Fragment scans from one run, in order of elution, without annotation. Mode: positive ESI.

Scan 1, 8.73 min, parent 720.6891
59.0626=12%,184.0729=4%,278.2798=1%,369.3496=4%,579.5358=30%,605.5503=2%,635.5461=4%,644.6115=2%,644.6342=2%,703.5714=1%,720.6956=100%

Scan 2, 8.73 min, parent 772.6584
184.0732=38%,267.2643=6%,341.3021=33%,359.3123=5%,397.3309=100%,471.3645=10%,573.4908=6%,607.5659=19%,712.5023=23%,712.5318=11%,713.4764=7%,737.6265=30%,755.6255=9%,755.6578=7%

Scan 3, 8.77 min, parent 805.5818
184.0730=17%,195.0350=100%,341.3027=51%,342.3045=50%,343.3105=25%,359.3101=53%,359.3267=28%,360.3174=30%,361.3162=24%,428.2611=19%,429.2478=73%,430.2460=91%,484.3930=23%,788.6036=17%

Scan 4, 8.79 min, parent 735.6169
59.0618=16%,184.0753=23%,250.2547=8%,264.2678=20%,600.6054=6%,610.2663=12%,616.6440=8%,618.6170=100%,618.6468=14%,628.2866=6%,636.6301=37%,658.6177=12%,658.6544=6%,733.2865=6%

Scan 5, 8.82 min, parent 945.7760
59.0622=3%,195.0386=2%,577.5059=2%,825.5665=1%,838.6307=1%,863.6953=4%,869.7263=1%,882.4841=1%,885.5137=3%,885.5725=1%,885.6093=2%,885.6654=2%,887.7284=1%,945.7780=100%

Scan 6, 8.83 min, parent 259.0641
98.9782=55%,139.0058=4%,158.0138=100%,174.1280=9%,217.0242=8%,217.1636=8%,218.0283=36%,223.1494=10%,242.2240=14%

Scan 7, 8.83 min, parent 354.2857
57.0711=4%,59.0518=7%,59.0569=3%,87.0465=5%,103.0756=36%,119.0669=6%,146.8731=4%,163.1311=8%,175.1342=22%,233.9879=8%,291.2677=5%,294.0277=4%,337.2713=10%,354.2821=100%

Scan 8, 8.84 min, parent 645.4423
341.3033=22%,342.3079=42%,343.3106=49%,344.3134=25%,607.5651=6%,608.5702=6%,609.5707=11%,610.5735=100%,628.5798=5%,645.4387=30%

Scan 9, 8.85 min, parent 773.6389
59.0614=3%,130.1225=2%,149.0224=2%,184.0736=16%,329.2520=1%,341.3116=1%,397.3288=8%,398.3350=8%,642.6044=2%,669.5385=29%,738.6334=4%,756.6175=3%,756.6566=1%,773.6424=100%

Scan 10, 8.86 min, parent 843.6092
59.0631=10%,184.0736=100%,217.0168=42%,218.0215=12%,647.5527=8%,648.5522=15%,649.5594=62%,663.5248=8%,723.5494=25%,785.5635=8%,785.5862=12%,825.7201=6%,826.6638=4%,841.0070=5%

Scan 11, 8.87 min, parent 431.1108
116.9685=15%,134.9790=3%,195.0355=65%,237.0831=100%,431.1141=10%

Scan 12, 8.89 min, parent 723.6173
323.2262=64%,341.2366=16%,341.3025=3%,379.2502=9%,397.2630=6%,603.5032=5%,663.5222=100%,681.5339=5%,706.4939=6%,723.6258=5%

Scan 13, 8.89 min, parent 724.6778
83.0878=2%,100.1132=35%,323.2257=13%,324.2290=12%,341.2377=4%,342.2386=2%,379.2497=2%,380.2510=2%,397.2586=2%,608.4951=2%,663.5212=2%,664.5222=36%,707.4983=2%,724.6776=100%

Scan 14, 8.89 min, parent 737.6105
59.0650=11%,113.1103=7%,310.3127=5%,313.2807=9%,370.3567=10%,398.2166=8%,450.2999=9%,620.6411=3%,684.5674=4%,702.5789=18%,702.6022=4%,720.5818=11%,737.6191=100%

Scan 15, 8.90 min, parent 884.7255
259.0656=5%,549.4818=5%,571.4610=3%,587.4741=20%,589.4834=16%,591.4927=3%,597.4889=8%,599.5009=12%,611.4565=4%,613.4866=7%,849.6967=6%,867.6945=11%,867.7282=4%,884.7255=100%

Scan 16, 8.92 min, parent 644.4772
341.3050=12%,342.3086=21%,343.3116=14%,607.5664=6%,608.5679=13%,609.5692=100%,627.5814=4%

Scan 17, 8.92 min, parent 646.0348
341.3054=4%,342.3073=9%,343.3117=11%,344.3142=5%,608.5665=6%,609.5698=6%,610.5746=100%,611.5724=10%

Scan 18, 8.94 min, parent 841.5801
184.0729=3%,217.0185=56%,647.5545=100%,841.5767=80%

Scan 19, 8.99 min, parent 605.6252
59.0613=4%,217.0186=100%,218.0242=9%,264.2683=4%,279.1145=4%,293.2079=5%,411.0437=51%,412.0493=13%

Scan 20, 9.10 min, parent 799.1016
217.0178=56%,411.0458=100%,587.0617=4%,605.0746=30%,799.0988=20%

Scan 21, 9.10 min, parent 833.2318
184.0715=3%,195.0356=6%,221.0871=3%,281.0529=5%,282.0560=3%,341.0114=2%,355.0692=16%,356.0692=12%,415.0390=2%,430.0859=2%,504.1040=3%,578.1246=2%,816.2207=3%,833.2394=100%

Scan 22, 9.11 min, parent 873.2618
59.0632=6%,184.0756=4%,195.0355=2%,411.0443=1%,562.4507=1%,575.4905=1%,814.5907=1%,815.7004=1%,855.6729=1%,856.7053=1%,873.2638=100%

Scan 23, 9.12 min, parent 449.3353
59.0629=100%,116.9674=3%,195.0364=22%,197.0407=14%,253.0933=11%,254.0952=10%,254.9956=8%,255.0953=8%,328.9093=4%,373.0550=7%,391.0798=4%,391.2047=4%,449.3409=73%

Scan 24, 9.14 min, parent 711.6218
59.0627=100%,343.2304=5%,437.3699=5%,440.3809=7%,465.3895=9%,494.4199=13%,494.4452=13%,522.4476=9%,552.5059=11%,578.5165=4%,652.4602=4%,653.6550=20%,676.6287=7%,693.6550=9%

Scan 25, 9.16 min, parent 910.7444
549.4820=5%,565.4803=11%,575.4993=3%,589.4832=4%,591.4952=3%,597.4891=2%,611.4688=3%,613.4832=3%,623.5049=5%,637.4819=5%,852.6789=2%,875.7191=7%,893.7200=11%,910.7402=100%

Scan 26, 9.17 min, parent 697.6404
59.0636=14%,342.3102=3%,370.3548=5%,398.3468=4%,424.3418=2%,437.3723=3%,496.4420=3%,538.5023=7%,582.5416=10%,662.6221=4%,662.6443=3%,679.6757=3%,680.5884=2%,697.6395=100%

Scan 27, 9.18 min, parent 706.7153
59.0639=12%,184.0749=10%,303.2298=13%,339.2884=11%,367.3293=7%,369.3524=100%,385.3477=9%,407.3550=7%,647.5533=26%,648.5586=15%,671.5609=7%,671.5924=40%,689.6031=5%,706.7209=77%

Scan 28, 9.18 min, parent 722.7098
59.0627=13%,369.3535=3%,425.3574=2%,449.3603=3%,451.3795=4%,521.4593=10%,549.4904=2%,589.5220=2%,607.5558=2%,607.5804=2%,646.6548=5%,704.6822=3%,705.5055=2%,722.7123=100%

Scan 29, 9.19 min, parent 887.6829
574.4952=20%,576.5104=23%,587.4696=22%,588.4737=44%,589.4801=56%,590.4855=100%,591.5037=18%,592.4997=24%,599.5090=23%,600.5033=47%,602.5260=29%,614.4827=30%,616.5012=17%,870.7278=97%

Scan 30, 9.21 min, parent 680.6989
59.0633=12%,367.3311=4%,367.3425=3%,369.3519=20%,414.2738=5%,439.2064=2%,495.2633=13%,551.3317=16%,607.3900=20%,645.5587=4%,645.5786=7%,662.6655=16%,663.4500=60%,680.6978=100%

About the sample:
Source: Homo sapiens
Clinical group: bipolar disorder (type I)
Method: positive mode QTOF
Material: fasted plasma
Study: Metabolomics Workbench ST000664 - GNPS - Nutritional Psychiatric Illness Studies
